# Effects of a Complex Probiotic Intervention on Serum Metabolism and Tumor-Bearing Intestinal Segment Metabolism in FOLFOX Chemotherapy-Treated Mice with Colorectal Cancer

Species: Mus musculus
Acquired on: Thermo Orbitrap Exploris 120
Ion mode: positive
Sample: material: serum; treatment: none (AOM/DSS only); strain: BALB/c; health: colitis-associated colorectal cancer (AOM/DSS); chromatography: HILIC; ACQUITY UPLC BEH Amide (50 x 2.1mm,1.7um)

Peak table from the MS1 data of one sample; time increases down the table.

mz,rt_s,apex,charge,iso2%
232.118,153,6.6e4,-,-
268.129,153,6.2e4,-,-
159.113,153,5.8e4,-,-
183.113,153,5.7e4,-,-
599.318,154,5.3e5,-,-
127.098,154,5.3e5,-,-
217.097,154,2.8e5,-,-
129.102,154,2.3e5,-,-
191.105,154,1.5e5,-,-
103.087,154,8.7e4,-,-
115.087,154,8.0e4,-,-
189.160,154,7.5e4,-,-
124.051,154,6.3e4,-,-
117.102,154,5.9e4,-,-
597.303,155,2.9e6,1,-
192.102,155,1.3e6,-,-
619.286,155,9.4e5,1,-
191.081,155,8.3e5,-,-
614.330,155,5.5e5,-,-
176.071,155,2.6e5,-,-
484.363,155,2.6e5,-,-
233.152,155,2.3e5,-,-
194.138,155,2.2e5,-,-
193.097,155,2.0e5,-,-
290.160,155,1.0e5,-,-
121.065,155,8.6e4,-,-
338.277,155,7.8e4,-,-
162.055,155,7.6e4,-,-
175.119,155,7.4e5,-,-
277.089,155,4.0e5,-,-
103.054,155,3.1e5,-,-
229.038,155,2.4e5,-,-
210.050,155,2.4e5,-,-
149.060,155,2.1e5,-,-
260.053,155,2.1e5,-,-
173.081,155,1.7e5,-,-
245.059,155,1.6e5,-,-
131.049,155,1.4e5,-,-
375.098,155,1.4e5,-,-
286.036,155,1.3e5,-,-
359.124,155,1.1e5,-,-
147.117,155,1.1e5,-,-
358.207,155,1.0e5,-,-
256.118,155,8.5e4,-,-
345.087,156,1.4e6,1,-
264.054,156,3.6e5,-,-
261.217,156,3.5e5,-,-
369.112,156,2.4e5,-,-
213.063,156,1.7e5,-,-
282.027,156,1.4e5,-,-
226.024,156,8.7e4,-,-
546.283,156,5.6e4,-,-
270.202,157,1.7e6,-,-
333.171,157,1.3e5,-,-
358.168,157,8.8e4,-,-
686.202,157,8.0e4,-,-
243.183,157,1.6e6,-,-
245.180,157,5.6e5,-,-
243.053,157,3.4e5,-,-
207.206,157,2.8e5,-,-
249.061,157,2.1e5,-,-
335.128,157,1.8e5,-,-
303.065,157,9.9e4,-,-
716.552,157,6.8e4,-,-
644.494,157,6.3e4,-,-
600.467,157,5.4e4,-,-
468.389,157,5.3e4,-,-
198.974,158,4.6e5,-,-
170.060,158,3.9e5,-,-
146.060,158,3.6e5,-,-
235.201,158,3.1e5,-,-
155.010,158,2.6e5,-,-
342.170,158,1.7e5,-,-
214.948,158,1.6e5,-,-
345.188,158,1.5e5,-,-
374.139,158,1.3e5,1,-
133.099,158,1.2e5,-,-
100.076,158,1.1e5,-,-
423.107,158,1.1e5,-,-
577.110,158,1.1e5,-,-
232.103,158,8.7e4,-,-
136.118,158,6.7e4,-,-
474.261,158,6.6e4,-,-
588.187,158,6.5e4,-,-
590.345,158,6.3e4,-,-
483.250,158,6.2e4,-,-
274.115,158,5.7e4,-,-
251.061,158,5.3e4,-,-
458.348,159,1.5e5,-,-
134.114,159,9.2e4,-,-
255.119,159,8.5e4,-,-
233.089,159,7.7e4,-,-
612.183,159,7.0e4,-,-
500.277,159,6.3e4,-,-
247.201,159,2.8e6,1,-
140.002,159,2.0e6,-,-
230.242,159,1.6e6,1,-
220.118,159,1.3e6,1,-
222.183,159,3.5e5,-,-
242.099,159,1.9e5,-,-
476.277,159,1.6e5,1,-
202.107,159,1.3e5,-,-
261.181,160,1.8e6,1,-
130.086,160,1.6e6,-,-
266.203,160,1.5e6,1,-
244.221,160,1.5e6,1,-
283.162,160,9.9e5,-,-
216.054,160,6.9e5,-,-
209.092,160,3.9e5,1,-
282.177,160,2.1e5,-,-
200.077,160,1.8e5,-,-
182.058,160,1.8e5,-,-
299.137,160,1.6e5,-,-
167.048,160,1.6e5,-,-
192.065,160,1.4e5,-,-
441.240,160,1.1e5,-,-
246.182,160,8.5e4,-,-
338.149,161,4.9e5,1,-
202.155,161,1.9e5,-,-
149.124,161,1.9e5,-,-
165.098,161,1.8e5,-,-
234.127,161,1.6e5,-,-
307.122,161,9.8e4,-,-
126.136,161,6.6e4,-,-
419.256,161,6.3e4,-,-
481.232,161,6.0e4,-,-
263.237,161,5.3e4,-,-
417.240,161,3.7e5,1,-
247.176,161,3.7e5,-,-
148.114,161,3.5e5,-,-
459.250,161,3.1e5,1,-
292.198,161,2.4e5,-,-
452.277,161,1.8e5,1,-
337.187,161,1.1e5,-,-
307.176,161,1.0e5,-,-
457.233,161,1.0e5,-,-
191.150,161,7.3e4,-,-
450.262,161,6.8e4,-,-
230.138,161,5.5e4,-,-
473.207,161,5.4e4,-,-
176.139,162,7.9e5,-,-
177.134,162,4.4e5,-,-
435.250,162,2.7e5,1,-
244.177,162,2.4e5,-,-
273.134,162,1.0e5,-,-
166.051,162,9.7e4,-,-
206.150,162,8.1e4,-,-
181.028,163,1.1e6,-,-
202.118,163,9.9e5,1,-
199.001,163,4.0e5,-,-
213.063,163,4.0e5,-,-
229.037,163,2.7e5,-,-
180.978,163,1.7e5,-,-
393.240,163,1.2e5,-,-
104.992,163,9.4e4,-,-
199.101,163,8.8e4,-,-
212.079,163,8.4e4,-,-
176.983,163,7.0e4,-,-
155.118,163,6.0e4,-,-
178.086,163,1.9e6,1,-
72.081,163,9.9e5,-,-
116.107,163,2.8e5,-,-
158.081,163,2.5e5,-,-
214.092,163,2.1e5,-,-
342.170,163,1.6e5,-,-
349.166,163,1.5e5,-,-
288.180,163,1.3e5,-,-
131.081,163,1.2e5,-,-
252.052,163,1.1e5,-,-
252.102,163,1.1e5,-,-
170.129,163,8.7e4,-,-
236.074,163,8.7e4,-,-
192.089,163,7.6e4,-,-
337.142,163,7.3e4,-,-
143.995,163,6.1e4,-,-
182.075,163,5.8e4,-,-
140.002,164,2.4e6,1,-
165.051,164,9.4e5,-,-
152.071,164,6.3e5,-,-
230.070,164,3.8e5,-,-
223.084,164,3.4e5,-,-
394.114,164,3.0e5,-,-
223.108,164,2.6e5,-,-
158.129,164,2.1e5,-,-
454.316,164,2.0e5,-,-
248.043,164,1.7e5,-,-
158.972,164,1.5e5,-,-
260.053,164,1.5e5,-,-
566.345,164,1.2e5,-,-
271.096,164,1.1e5,-,-
301.143,164,1.1e5,-,-
175.985,164,7.6e4,-,-
228.196,164,7.3e4,-,-
80.049,164,6.8e4,-,-
117.048,165,7.4e5,-,-
158.012,165,6.4e5,-,-
150.112,165,4.9e5,-,-
98.975,165,4.1e5,-,-
142.035,165,3.9e5,-,-
427.024,165,3.2e5,-,-
533.151,165,3.0e5,-,-
110.071,165,2.6e5,-,-
124.024,165,2.3e5,-,-
152.079,165,2.2e5,-,-
97.076,165,2.1e5,-,-
323.000,165,1.7e5,-,-
212.074,165,1.4e5,-,-
243.984,165,1.3e5,-,-
128.082,165,1.2e5,-,-
87.055,165,1.1e5,-,-
150.064,165,1.0e5,-,-
228.010,165,8.4e4,-,-
487.034,165,8.3e4,-,-
187.048,165,8.3e4,-,-
130.086,166,2.3e6,1,13
276.180,166,2.0e6,-,-
191.105,166,1.2e6,1,-
70.065,166,9.1e5,-,-
74.096,166,8.6e5,-,-
108.056,166,6.3e5,-,-
113.071,166,5.5e5,-,-
83.060,166,5.1e5,-,-
174.079,166,5.0e5,1,-
277.089,166,4.0e5,-,-
411.050,166,3.6e5,-,-
274.274,166,3.2e5,-,-
175.086,166,3.1e5,-,-
193.097,166,2.7e5,-,-
349.073,166,2.7e5,-,-
365.047,166,2.6e5,-,-
517.174,166,2.2e5,-,-
162.055,166,2.0e5,-,-
125.071,166,1.7e5,-,-
163.050,166,1.7e5,-,-
192.113,166,1.6e5,-,-
200.997,166,1.6e5,-,-
293.063,166,1.3e5,-,-
85.076,166,1.3e5,-,-
186.112,166,1.3e5,-,-
81.045,166,1.2e5,-,-
116.986,166,1.0e5,-,-
260.176,166,9.0e4,-,-
99.055,166,8.3e4,-,-
225.207,166,8.0e4,-,-
243.053,166,7.2e4,-,-
350.112,166,6.5e4,-,-
143.081,166,6.4e4,-,-
216.134,166,6.1e4,-,-
148.039,166,6.0e4,-,-
139.123,166,5.9e4,-,-
105.066,166,5.4e4,-,-
191.081,166,2.8e6,1,-
253.116,166,1.6e6,-,-
196.023,166,1.5e6,-,-
161.071,166,1.3e6,-,-
233.063,166,1.1e6,1,-
203.081,166,9.2e5,1,-
89.071,166,6.3e5,-,-
269.090,166,5.2e5,-,-
221.042,166,5.2e5,-,-
84.081,166,4.7e5,-,-
176.071,166,4.2e5,-,-
260.074,166,3.6e5,1,-
231.134,166,3.6e5,-,-
165.066,166,3.4e5,-,-
302.160,166,3.4e5,-,-
246.134,166,3.1e5,-,-
98.071,166,2.6e5,-,-
172.063,166,2.5e5,-,-
150.078,166,2.3e5,-,-
112.062,166,2.2e5,-,-
237.098,166,1.9e5,-,-
145.076,166,1.7e5,-,-
97.040,166,1.6e5,-,-
302.063,166,1.4e5,-,-
146.081,166,1.4e5,-,-
249.037,166,1.4e5,-,-
136.062,166,1.3e5,-,-
74.060,166,1.3e5,-,-
126.066,166,1.2e5,-,-
261.040,166,1.2e5,-,-
206.093,166,1.1e5,-,-
185.071,166,1.1e5,-,-
126.991,166,1.0e5,-,-
304.061,166,1.0e5,-,-
144.138,166,9.3e4,-,-
75.055,166,8.8e4,-,-
198.124,166,8.8e4,-,-
265.116,166,7.2e4,-,-
183.076,166,7.1e4,-,-
174.068,166,7.0e4,-,-
159.113,166,6.8e4,-,-
262.119,166,6.6e4,-,-
106.086,166,6.5e4,-,-
180.049,167,1.9e6,-,-
246.095,167,6.8e5,-,-
359.124,167,5.8e5,1,-
114.066,167,5.2e5,-,-
244.079,167,4.2e5,-,-
245.066,167,2.6e5,-,-
288.087,167,1.8e5,-,-
116.082,167,1.3e5,-,-
266.172,167,1.3e5,-,-
289.072,167,9.3e4,-,-
124.050,167,6.6e4,-,-
188.071,168,2.4e6,1,-
224.113,168,1.4e6,-,-
239.100,168,9.8e5,1,-
430.316,168,9.2e5,-,-
492.089,168,7.5e5,-,-
402.057,168,5.2e5,-,-
85.028,168,5.1e5,-,-
206.102,168,4.1e5,-,-
267.095,168,3.5e5,-,-
255.074,168,3.5e5,-,-
203.040,168,3.2e5,-,-
174.055,168,2.5e5,-,-
364.177,168,2.4e5,-,-
115.087,168,2.0e5,-,-
477.213,168,1.9e5,-,-
265.592,168,1.8e5,-,-
347.150,168,1.8e5,-,-
307.026,168,1.7e5,-,-
393.106,168,1.7e5,-,-
283.070,168,1.6e5,-,-
139.061,168,1.5e5,-,-
107.049,168,1.4e5,-,-
203.069,168,1.3e5,-,-
604.089,168,1.3e5,-,-
345.135,168,1.0e5,-,-
144.113,168,1.0e5,-,-
412.055,168,9.5e4,-,-
175.560,168,8.5e4,-,-
219.047,168,8.0e4,-,-
100.112,168,7.7e4,-,-
97.028,168,7.2e4,-,-
176.011,168,2.5e6,1,8
220.557,168,2.1e6,-,-
566.143,168,1.9e6,1,19
282.087,168,1.8e6,2,-
279.039,168,1.6e6,1,-
120.081,168,1.6e6,-,-
323.040,168,1.5e6,1,-
263.061,168,1.1e6,-,-
278.574,168,1.1e6,-,-
419.080,168,1.1e6,1,45
384.101,168,1.1e6,-,-
266.036,168,9.4e5,1,17
281.071,168,9.4e5,-,-
446.099,168,8.9e5,1,-
291.564,168,8.6e5,-,-
140.068,168,8.0e5,-,-
244.058,168,7.7e5,-,-
122.081,168,7.0e5,-,-
192.055,168,6.7e5,2,-
380.108,168,6.1e5,2,-
348.078,168,4.6e5,-,-
115.061,168,4.3e5,-,-
292.073,168,4.0e5,-,-
399.080,168,3.9e5,-,-
587.131,168,3.9e5,-,-
528.141,168,3.3e5,1,-
98.035,168,3.3e5,-,-
201.052,168,3.2e5,-,-
300.024,168,3.2e5,-,-
307.062,168,3.1e5,-,-
400.569,168,3.0e5,-,-
184.003,168,3.0e5,-,-
600.093,168,2.9e5,-,-
116.047,168,2.9e5,-,-
383.602,168,2.9e5,-,-
301.061,168,2.9e5,-,-
212.569,168,2.8e5,-,-
239.017,168,2.8e5,-,-
386.146,168,2.7e5,-,-
283.086,168,2.6e5,-,-
296.021,168,2.3e5,-,-
182.034,168,2.2e5,-,-
323.082,168,2.0e5,-,-
601.091,168,2.0e5,-,-
438.034,168,1.9e5,-,-
184.046,168,1.9e5,-,-
143.019,168,1.9e5,-,-
264.076,168,1.8e5,-,-
422.057,168,1.8e5,-,-
439.073,168,1.7e5,-,-
342.035,168,1.7e5,-,-
265.077,168,1.7e5,-,-
432.067,168,1.6e5,-,-
139.531,168,1.6e5,-,-
284.029,168,1.5e5,-,-
265.058,168,1.5e5,-,-
211.552,168,1.3e5,-,-
370.041,168,1.2e5,-,-
142.977,168,1.1e5,-,-
241.014,168,1.0e5,-,-
403.105,168,9.5e4,-,-
168.026,168,8.9e4,-,-
161.029,168,8.6e4,-,-
245.112,168,8.5e4,-,-
